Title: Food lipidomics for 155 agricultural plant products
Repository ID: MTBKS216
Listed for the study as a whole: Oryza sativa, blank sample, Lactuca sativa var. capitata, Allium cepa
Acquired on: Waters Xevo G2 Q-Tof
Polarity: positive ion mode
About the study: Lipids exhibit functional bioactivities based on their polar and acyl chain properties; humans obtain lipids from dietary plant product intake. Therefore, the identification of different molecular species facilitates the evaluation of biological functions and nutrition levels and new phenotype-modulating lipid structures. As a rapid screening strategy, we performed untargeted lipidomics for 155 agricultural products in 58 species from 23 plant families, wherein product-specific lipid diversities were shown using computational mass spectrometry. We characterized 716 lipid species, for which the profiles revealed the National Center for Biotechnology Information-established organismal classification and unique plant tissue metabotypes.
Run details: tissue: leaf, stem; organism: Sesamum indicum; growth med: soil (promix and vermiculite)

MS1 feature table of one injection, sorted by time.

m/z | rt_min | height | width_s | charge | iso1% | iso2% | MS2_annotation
784.5855 | 5.04 | 9.9e3 | 20 | - | - | - |
668.6165 | 5.04 | 4.1e3 | 6 | 1 | 43 | - |
908.5377 | 5.04 | 2.4e3 | 16 | - | - | - |
610.5402 | 5.07 | 1.9e5 | 8 | 1 | 40 | 9 | DG 34:2, C37H68O5 [M+NH4]+
772.5865 | 5.07 | 3.0e4 | 10 | 1 | 44 | 15 |
313.2734 | 5.07 | 2.2e4 | 8 | - | - | - |
663.4546 | 5.07 | 1.8e4 | 8 | 1 | 42 | - |
826.6347 | 5.07 | 1.5e4 | 14 | 1 | 46 | 15 | C47H89NO8P+
909.5383 | 5.07 | 1.3e4 | 10 | 1 | 67 | 42 |
337.2733 | 5.07 | 1.3e4 | 6 | - | - | - |
891.5290 | 5.07 | 8.4e3 | 8 | - | - | - |
903.5652 | 5.07 | 7.2e3 | 8 | 1 | 59 | 17 |
652.5879 | 5.07 | 4.3e3 | 6 | - | - | - |
893.5278 | 5.07 | 3.7e3 | 6 | - | - | - |
263.2359 | 5.07 | 2.9e3 | 10 | - | - | - |
575.5030 | 5.11 | 1.5e4 | 16 | 1 | 42 | - |
925.5387 | 5.11 | 4.1e3 | 8 | - | - | - |
814.6322 | 5.14 | 8.0e4 | 10 | 1 | 50 | 14 | PC 38:2, C46H88NO8P [M+H]+
802.6320 | 5.14 | 2.9e3 | 14 | - | - | - |
840.6617 | 5.14 | 1.6e3 | 18 | - | - | - |
885.5538 | 5.18 | 9.9e4 | 8 | 1 | 61 | 23 |
654.6037 | 5.18 | 3.8e4 | 6 | 1 | 45 | - |
636.5558 | 5.18 | 3.3e4 | 10 | 1 | 42 | 10 | DG 36:3, C39H70O5 [M+NH4]+
865.5267 | 5.18 | 3.1e3 | 10 | - | - | - |
619.5325 | 5.18 | 2.1e3 | 12 | - | - | - |
1550.1572 | 5.21 | 3.1e3 | 12 | - | - | - |
937.5637 | 5.21 | 1.7e3 | 19 | - | - | - |
893.5425 | 5.25 | 6.3e5 | 8 | 1 | 71 | 38 |
937.5441 | 5.25 | 2.8e3 | 12 | 1 | 56 | 41 |
844.6868 | 5.28 | 8.9e4 | 8 | 1 | 53 | 17 | C48H93NO10 [M+H]+
892.5351 | 5.28 | 5.9e4 | 8 | - | - | - |
570.4416 | 5.28 | 1.2e4 | 12 | 1 | 42 | - |
682.6361 | 5.28 | 1.1e4 | 8 | - | - | - |
586.5399 | 5.32 | 1.3e4 | 8 | 1 | 44 | - |
907.5219 | 5.32 | 4.5e3 | 15 | 1 | 77 | 36 |
481.4626 | 5.32 | 4.2e3 | 12 | 1 | 33 | - |
662.5698 | 5.32 | 3.1e3 | 10 | - | - | - |
551.4982 | 5.35 | 2.3e3 | 12 | 1 | 48 | - |
759.5726 | 5.35 | 1.9e3 | 38 | - | - | - |
445.3658 | 5.35 | 1.9e3 | 17 | 1 | 44 | - |
656.6174 | 5.38 | 4.0e4 | 8 | 1 | 43 | - |
953.5635 | 5.38 | 3.5e4 | 10 | 1 | 71 | 44 |
429.3713 | 5.38 | 2.5e4 | 13 | 1 | 39 | 7 | C29H49O2+
952.5577 | 5.38 | 2.6e3 | 8 | - | - | - |
774.5948 | 5.38 | 2.4e3 | 10 | - | - | - |
612.5547 | 5.42 | 3.5e4 | 9 | 1 | 42 | 10 | DG 34:1, C37H70O5 [M+NH4]+
828.6557 | 5.42 | 1.8e4 | 15 | 1 | 46 | 10 |
577.5171 | 5.42 | 4.3e3 | 11 | - | - | - |
339.2883 | 5.42 | 3.4e3 | 9 | - | - | - |
826.6734 | 5.45 | 3.3e4 | 7 | - | - | - | PC O-40:3, C48H92NO7P [M+H]+
668.6168 | 5.45 | 3.0e4 | 9 | 1 | 39 | - |
535.4290 | 5.45 | 2.3e4 | 13 | 1 | 45 | 8 |
552.4304 | 5.45 | 2.0e4 | 19 | 1 | 56 | 14 |
749.6195 | 5.45 | 1.2e4 | 11 | 1 | 60 | - |
784.6585 | 5.45 | 7.7e3 | 11 | - | - | - |
808.6634 | 5.45 | 7.4e3 | 9 | 1 | 57 | 18 |
841.6551 | 5.45 | 3.1e3 | 20 | - | - | - |
816.6465 | 5.49 | 1.1e4 | 21 | 1 | 48 | 13 | PC 38:1, C46H90NO8P [M+H]+
696.6495 | 5.49 | 3.4e3 | 9 | - | - | - |
858.7006 | 5.53 | 3.1e4 | 9 | 1 | 55 | 18 | C49H95NO10 [M+H]+
638.5697 | 5.53 | 2.3e4 | 14 | 1 | 47 | - | DG 36:2, C39H72O5 [M+NH4]+
903.5600 | 5.53 | 1.6e4 | 7 | 1 | 59 | - |
852.6745 | 5.53 | 5.3e3 | 13 | 1 | 63 | - |
893.5390 | 5.56 | 1.1e5 | 10 | 1 | 73 | 41 |
800.6153 | 5.56 | 1.3e4 | 9 | - | - | - | C45H87NO8P+
603.5283 | 5.56 | 2.3e3 | 10 | - | - | - |
952.5916 | 5.56 | 1.6e3 | 8 | - | - | - |
892.5302 | 5.60 | 7.6e3 | 9 | - | - | - |
550.4128 | 5.60 | 2.8e3 | 9 | - | - | - |
551.4234 | 5.61 | 5.1e3 | 22 | - | - | - |
1564.1679 | 5.61 | 3.1e3 | 5 | - | - | - |
670.6313 | 5.63 | 2.2e4 | 7 | 1 | 51 | - |
640.6204 | 5.63 | 8.5e3 | 7 | 1 | 44 | - |
973.6909 | 5.65 | 5.3e3 | 7 | 1 | 58 | 24 |
1008.7323 | 5.65 | 5.1e3 | 7 | 1 | 62 | - |
854.6828 | 5.67 | 5.9e4 | 7 | 1 | 57 | 19 | *OCC1OC(OC2CCC3(C)C(=CCC4C3CCC3(C)C(C(C)CCC(CC)C(C)C)CCC43)C2)C(O)C(O)C1O with * = one 18:3 acyl chain, C53H88O7 [M+NH4]+
1072.7655 | 5.67 | 9.9e3 | 7 | 1 | 67 | - |
840.6454 | 5.67 | 1.8e3 | 11 | - | - | - |
682.6314 | 5.69 | 1.2e5 | 7 | 1 | 51 | 13 | C42H83NO5 [M+H]+
652.6224 | 5.69 | 7.2e3 | 8 | 1 | 54 | - |
915.5597 | 5.69 | 5.9e3 | 6 | 1 | 56 | - |
840.6847 | 5.69 | 5.5e3 | 9 | 1 | 63 | - |
554.4443 | 5.72 | 2.0e3 | 10 | - | - | - |
978.7564 | 5.74 | 1.8e3 | 10 | 1 | 72 | - |
872.7171 | 5.75 | 6.1e4 | 7 | 1 | 55 | 17 | C50H97NO10 [M+H]+
664.5860 | 5.75 | 8.5e3 | 6 | 1 | 42 | 8 |
826.6290 | 5.75 | 7.9e3 | 9 | 1 | 51 | - |
710.6651 | 5.75 | 6.2e3 | 10 | 1 | 52 | 12 |
894.6982 | 5.75 | 1.6e3 | 7 | 1 | 59 | - |
903.5620 | 5.81 | 6.3e4 | 8 | 1 | 62 | 17 |
887.5669 | 5.81 | 2.5e4 | 10 | 1 | 61 | 18 |
869.5568 | 5.81 | 1.9e4 | 9 | 1 | 62 | - |
844.6862 | 5.81 | 5.9e3 | 6 | - | - | - |
1052.7776 | 5.85 | 1.7e4 | 11 | 1 | 67 | 26 |
959.6188 | 5.85 | 2.0e3 | 8 | - | - | - |
684.6479 | 5.88 | 1.1e5 | 8 | 1 | 50 | 13 |
830.6827 | 5.88 | 1.6e4 | 8 | 1 | 52 | - |
654.6374 | 5.88 | 6.1e3 | 8 | - | - | - |
640.5868 | 5.88 | 3.6e3 | 12 | 1 | 39 | - |
567.4545 | 5.88 | 3.1e3 | 13 | 1 | 52 | - |
